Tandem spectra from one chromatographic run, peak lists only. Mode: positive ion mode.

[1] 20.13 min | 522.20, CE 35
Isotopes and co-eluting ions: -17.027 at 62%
x = [324.8928, 330.2527, 360.4030, 379.9694, 438.3015, 440.8619, 474.4236, 478.4208, 486.2625, 487.0948, 492.3385, 504.3964, 505.1609, 512.9752];
rel_int = [13, 6, 9, 3, 15, 12, 7, 9, 20, 12, 7, 100, 16, 8];

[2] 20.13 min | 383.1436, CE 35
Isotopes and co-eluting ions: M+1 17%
x = [131.9156, 203.0314, 204.2207, 218.0860, 221.1079, 222.1320, 227.2621, 228.0860, 245.0052, 246.1023, 262.9994, 264.0789, 300.0654, 325.0529, 329.1906, 330.1875, 347.1602, 348.2722, 349.1543, 365.2975, 366.2759, 374.8560];
rel_int = [2, 3, 7, 4, 6, 5, 3, 3, 4, 9, 37, 53, 3, 2, 3, 5, 4, 21, 8, 36, 100, 3];

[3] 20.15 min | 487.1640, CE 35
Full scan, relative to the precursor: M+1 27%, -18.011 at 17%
x = [249.1855, 276.9675, 279.0135, 316.0797, 324.8965, 361.7239, 403.1916, 420.0384, 445.6953, 450.3935, 469.2614, 470.2254];
rel_int = [19, 39, 25, 52, 59, 89, 61, 64, 36, 21, 100, 39];

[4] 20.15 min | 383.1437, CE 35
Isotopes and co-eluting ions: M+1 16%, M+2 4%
x = [203.0065, 204.0572, 217.1057, 218.0285, 221.0963, 222.1516, 245.1019, 246.0478, 263.0629, 264.0938, 293.9821, 300.1842, 312.2094, 325.0745, 330.2950, 347.2669, 348.1840, 349.2433, 365.3257, 366.2755];
rel_int = [3, 6, 2, 3, 5, 7, 5, 9, 31, 49, 3, 3, 2, 4, 3, 3, 18, 7, 19, 100];

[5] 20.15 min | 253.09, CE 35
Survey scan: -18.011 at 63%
x = [96.9410, 126.9793, 138.9647, 152.8608, 156.8122, 162.8244, 170.9292, 180.9398, 186.8793, 188.9562, 190.8362, 192.9882, 198.9766, 204.9963, 206.8145, 216.9988, 225.0692, 234.9043, 243.7278];
rel_int = [3, 5, 2, 3, 3, 3, 2, 3, 9, 8, 3, 2, 15, 4, 17, 44, 6, 100, 2];

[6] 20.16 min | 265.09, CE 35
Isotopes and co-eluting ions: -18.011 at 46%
x = [111.0623, 156.8299, 162.8035, 165.1193, 169.0760, 178.8080, 191.0624, 200.9970, 205.0565, 211.0786, 219.0811, 221.9717, 223.1507, 229.0016, 234.8373, 237.0865, 247.0641, 248.0654];
rel_int = [4, 4, 5, 3, 4, 3, 2, 12, 8, 8, 25, 3, 4, 46, 4, 8, 100, 3];

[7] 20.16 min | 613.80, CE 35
x = [176.1580, 223.2165, 306.7487, 342.0894, 355.1039, 392.0473, 402.8152, 416.4742, 433.0360, 443.2584, 452.2925, 464.2219, 486.4477, 498.3322, 520.5513, 523.4783, 559.3354, 577.0770, 585.7690, 595.0519, 596.2148];
rel_int = [7, 12, 8, 9, 29, 12, 20, 26, 8, 17, 17, 24, 16, 41, 32, 30, 5, 14, 24, 100, 11];

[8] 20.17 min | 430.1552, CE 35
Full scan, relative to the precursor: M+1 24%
x = [298.1317, 412.1771];
rel_int = [100, 3];

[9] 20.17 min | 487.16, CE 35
x = [271.2831, 276.1688, 276.9572, 280.1565, 289.0291, 306.0528, 307.1012, 316.1904, 324.7710, 360.8261, 371.9424, 378.8943, 402.0670, 404.8643, 405.7601, 410.0316, 423.4686, 426.2037, 427.0922, 432.1394, 441.3511, 450.7533, 451.3783, 468.2773, 469.2155, 470.3280, 474.0225, 477.7508];
rel_int = [3, 13, 9, 4, 11, 13, 9, 4, 100, 14, 3, 4, 4, 8, 8, 3, 4, 4, 10, 7, 3, 17, 4, 77, 70, 4, 3, 9];

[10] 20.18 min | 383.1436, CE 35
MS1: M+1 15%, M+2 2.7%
x = [203.0181, 204.0872, 217.0895, 218.1426, 221.0804, 222.0987, 228.1508, 245.0699, 246.1360, 263.0751, 264.1210, 293.9270, 300.3744, 330.1581, 347.1614, 348.1885, 349.1639, 365.3106, 366.2162];
rel_int = [4, 4, 2, 4, 4, 9, 3, 4, 7, 28, 50, 2, 2, 4, 3, 17, 8, 30, 100];

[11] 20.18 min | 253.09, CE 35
x = [96.9736, 127.0231, 144.8782, 162.9173, 169.1102, 180.9421, 186.8024, 188.9652, 191.0013, 192.9660, 197.1602, 198.9958, 205.0235, 207.0239, 216.8931, 223.0721, 225.0929, 235.0002];
rel_int = [6, 5, 4, 3, 5, 6, 9, 16, 3, 5, 3, 9, 3, 20, 52, 4, 4, 100];

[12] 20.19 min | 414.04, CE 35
x = [236.1718, 294.0562, 324.0016, 335.8636, 342.2658, 354.1802, 366.6738, 370.1958, 377.3326, 378.2241, 384.0949, 395.3348, 396.1213];
rel_int = [6, 17, 100, 3, 3, 2, 2, 3, 3, 4, 2, 14, 32];

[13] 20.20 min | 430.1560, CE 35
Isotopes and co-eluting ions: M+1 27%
x = [298.1254, 412.2261];
rel_int = [100, 3];

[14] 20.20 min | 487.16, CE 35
x = [170.1400, 257.2735, 288.3345, 289.1662, 306.1101, 325.1279, 339.2287, 354.1029, 361.3219, 362.7905, 374.3644, 396.9758, 406.0712, 427.0544, 436.0899, 443.3998, 449.2341, 455.2499, 468.2330, 469.3816];
rel_int = [5, 11, 31, 19, 15, 100, 21, 6, 35, 20, 7, 6, 9, 18, 9, 5, 23, 6, 77, 78];

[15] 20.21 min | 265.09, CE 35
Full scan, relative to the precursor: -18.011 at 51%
x = [113.8513, 138.8917, 145.1773, 160.9199, 162.8043, 184.1463, 186.9964, 189.2340, 191.0585, 198.8649, 200.9783, 205.0400, 207.0894, 209.2616, 211.0154, 217.1593, 219.0524, 229.1369, 237.1090, 247.0780, 250.0276, 256.0418];
rel_int = [3, 2, 6, 3, 2, 3, 5, 2, 7, 8, 9, 3, 2, 2, 4, 4, 32, 21, 5, 100, 2, 3];

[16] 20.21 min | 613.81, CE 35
x = [335.2325, 352.9929, 425.1245, 434.4764, 442.0474, 443.3359, 452.2836, 474.9042, 477.4102, 516.5541, 522.3803, 523.7148, 529.0107, 529.6194, 532.2989, 538.9032, 550.5629, 554.3839, 559.1496, 560.3957, 564.1378, 577.0601, 577.7178, 586.8960, 591.5655, 595.1870, 596.2155, 602.4545];
rel_int = [7, 5, 22, 20, 7, 34, 7, 6, 9, 10, 14, 6, 13, 6, 11, 5, 10, 6, 9, 6, 10, 7, 7, 13, 11, 100, 67, 9];

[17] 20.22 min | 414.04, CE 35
x = [236.1799, 252.2083, 294.0610, 301.3174, 306.0751, 324.0348, 325.1368, 375.7705, 377.1590, 378.2719, 395.3757, 396.0975];
rel_int = [9, 3, 16, 2, 5, 100, 3, 2, 3, 7, 18, 30];

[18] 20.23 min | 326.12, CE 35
x = [144.9159, 146.0067, 162.8142, 163.8670, 223.8489, 235.9470, 254.1622, 259.9457, 268.0521, 269.2547, 271.9854, 289.7622, 290.8829, 308.0288];
rel_int = [3, 4, 8, 6, 2, 5, 5, 12, 2, 13, 23, 100, 5, 21];

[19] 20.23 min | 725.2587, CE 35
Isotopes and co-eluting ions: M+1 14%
x = [333.2696, 350.1558, 359.7706, 503.3350, 515.0716, 544.4118, 545.4418, 559.2436, 563.3733, 599.2014, 604.0359, 624.8773, 626.9246, 635.1205, 641.2512, 644.2828, 666.0888, 670.0833, 681.4722, 706.6609, 713.2854];
rel_int = [9, 14, 16, 5, 7, 9, 100, 12, 9, 23, 31, 29, 18, 10, 18, 38, 37, 9, 9, 100, 54];

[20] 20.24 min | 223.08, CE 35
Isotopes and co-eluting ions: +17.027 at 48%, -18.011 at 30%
x = [80.9329, 97.1244, 126.9206, 138.9829, 159.1424, 162.9538, 168.9873, 176.9401, 179.0449, 186.8896, 193.0623, 195.0200, 204.8930, 207.1121];
rel_int = [3, 5, 6, 3, 3, 4, 11, 62, 2, 42, 4, 10, 100, 7];

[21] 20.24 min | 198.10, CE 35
x = [136.0902, 162.2051, 162.9413, 179.9591, 180.9810];
rel_int = [3, 7, 15, 100, 7];

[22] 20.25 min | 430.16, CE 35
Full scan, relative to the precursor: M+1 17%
x = [268.0313, 298.1198, 412.2068];
rel_int = [3, 100, 6];

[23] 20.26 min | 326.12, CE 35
x = [144.9666, 146.0306, 162.8110, 163.9370, 217.9473, 225.1952, 230.0703, 236.1247, 253.9102, 259.2672, 259.9628, 268.1452, 269.1617, 270.2263, 272.0623, 279.9183, 289.2883, 289.9226, 290.9718, 307.9922];
rel_int = [4, 3, 7, 5, 6, 2, 4, 6, 10, 8, 11, 2, 20, 4, 25, 3, 20, 100, 2, 28];

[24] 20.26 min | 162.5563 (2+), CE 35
x = [84.9440, 96.9372, 98.9410, 102.7725, 106.9138, 114.9803, 116.8728, 126.9030, 134.8339, 144.9360];
rel_int = [2, 8, 3, 4, 2, 5, 100, 13, 20, 95];

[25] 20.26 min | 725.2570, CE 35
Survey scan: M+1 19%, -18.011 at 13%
x = [215.1765, 367.3043, 381.0327, 383.0605, 397.0916, 538.3729, 563.2243, 576.3577, 577.5005, 611.3676, 640.5129, 661.6390, 664.4323, 671.2737, 679.2941, 689.3397, 693.2314, 706.2414, 707.0440, 707.6949];
rel_int = [11, 40, 17, 95, 19, 37, 18, 12, 26, 11, 31, 14, 25, 34, 18, 12, 17, 39, 100, 8];

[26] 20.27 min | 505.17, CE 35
x = [195.9827, 227.8900, 265.3073, 276.0936, 277.1801, 282.0191, 288.9962, 306.2039, 307.1994, 325.1009, 343.1097, 344.1796, 385.3234, 394.8795, 456.4950, 460.2826, 468.1853, 469.1812, 486.1372, 487.1881, 492.6003, 496.0249, 496.9640];
rel_int = [2, 3, 3, 4, 6, 2, 4, 6, 13, 5, 16, 3, 3, 4, 3, 2, 13, 11, 46, 100, 6, 15, 6];

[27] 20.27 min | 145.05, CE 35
x = [96.9074, 98.9989, 114.9440, 126.9223];
rel_int = [3, 19, 3, 100];

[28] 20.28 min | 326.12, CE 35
x = [128.0967, 134.9611, 144.9842, 145.9131, 162.9447, 163.9554, 212.1507, 217.8798, 229.7917, 236.0889, 242.0466, 248.0736, 254.0160, 255.1617, 259.0319, 259.7527, 268.2070, 269.2095, 270.2873, 271.9500, 273.0981, 280.0155, 289.8294, 291.0341, 308.0967, 309.0930, 316.7188];
rel_int = [2, 3, 4, 4, 6, 3, 7, 3, 4, 15, 2, 2, 7, 2, 5, 12, 17, 59, 13, 25, 2, 3, 100, 5, 33, 3, 6];

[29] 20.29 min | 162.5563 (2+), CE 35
x = [84.8646, 96.8885, 98.9993, 102.7508, 114.8104, 116.9352, 126.9710, 134.9018, 144.8638];
rel_int = [5, 6, 3, 4, 7, 91, 12, 15, 100];

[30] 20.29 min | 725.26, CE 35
x = [350.1215, 366.7639, 380.7693, 447.6807, 465.1685, 472.0502, 512.3417, 544.2188, 545.5768, 670.3946, 688.1080, 689.2725, 705.8646, 706.7404, 707.4106];
rel_int = [26, 55, 37, 58, 100, 16, 35, 11, 34, 21, 36, 39, 42, 16, 42];

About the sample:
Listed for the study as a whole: food metagenome, blank sample
Instrument: LTQ-FT (Thermo Fisher Scientific)
This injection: organism: food metagenome; food: Honey
Dataset: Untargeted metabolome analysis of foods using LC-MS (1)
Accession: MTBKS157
